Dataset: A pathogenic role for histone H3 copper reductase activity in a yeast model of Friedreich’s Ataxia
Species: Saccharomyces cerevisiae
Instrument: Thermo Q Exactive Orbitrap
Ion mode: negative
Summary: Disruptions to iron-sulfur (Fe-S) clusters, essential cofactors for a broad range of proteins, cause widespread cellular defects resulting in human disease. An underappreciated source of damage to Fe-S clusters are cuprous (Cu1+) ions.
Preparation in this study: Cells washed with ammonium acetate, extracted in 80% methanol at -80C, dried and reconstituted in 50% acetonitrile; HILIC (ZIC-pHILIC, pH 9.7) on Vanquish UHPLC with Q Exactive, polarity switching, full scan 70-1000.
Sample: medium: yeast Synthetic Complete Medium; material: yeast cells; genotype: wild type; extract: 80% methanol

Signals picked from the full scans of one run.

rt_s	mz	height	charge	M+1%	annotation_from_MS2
250	233.0828	1.9e6	1	9
253	172.0601	1.1e7	1	7
253	404.1298	8.0e6	1	16
253	71.0124	6.1e6	-	-
253	447.1719	2.7e6	1	19
256	245.0769	8.2e6	1	10
261	91.0385	2.2e8	1	0
261	89.0230	4.4e7	1	3
261	71.0124	1.6e7	1	2
261	92.0419	7.8e6	-	-
261	183.0860	4.8e6	1	8
264	406.1457	2.0e6	1	17
264	91.0359	1.8e6	-	-
267	91.0484	1.7e6	-	-
270	160.0601	8.3e7	1	6
270	203.1025	5.4e6	1	9
273	135.0297	3.2e7	1	5
273	130.0701	1.6e6	1	6
273	130.0807	1.6e6	-	-
276	222.0430	9.6e6	1	7
276	274.1401	1.5e6	1	16
278	130.0858	2.6e8	1	0
278	131.0891	1.7e7	1	2
278	205.0639	2.3e6	1	8
278	230.1023	2.0e6	1	13
281	281.1068	5.4e6	1	11
281	217.0818	4.6e6	1	9
281	165.0212	2.3e6	1	6
281	135.0647	1.9e6	1	8
281	296.0991	1.6e6	1	15
284	251.1140	1.7e6	1	12
287	230.1135	7.9e6	1	9
290	128.0338	1.5e8	1	6
290	173.0917	1.1e7	1	7
290	321.1293	1.6e6	1	12
293	174.0758	2.1e6	-	-
301	247.0926	2.5e7	1	9
301	196.0715	1.8e7	1	8	N-Acetylhistidine, C8H11N3O3 [M-H]-
301	116.0338	1.5e7	1	4
301	159.0760	3.9e6	-	-
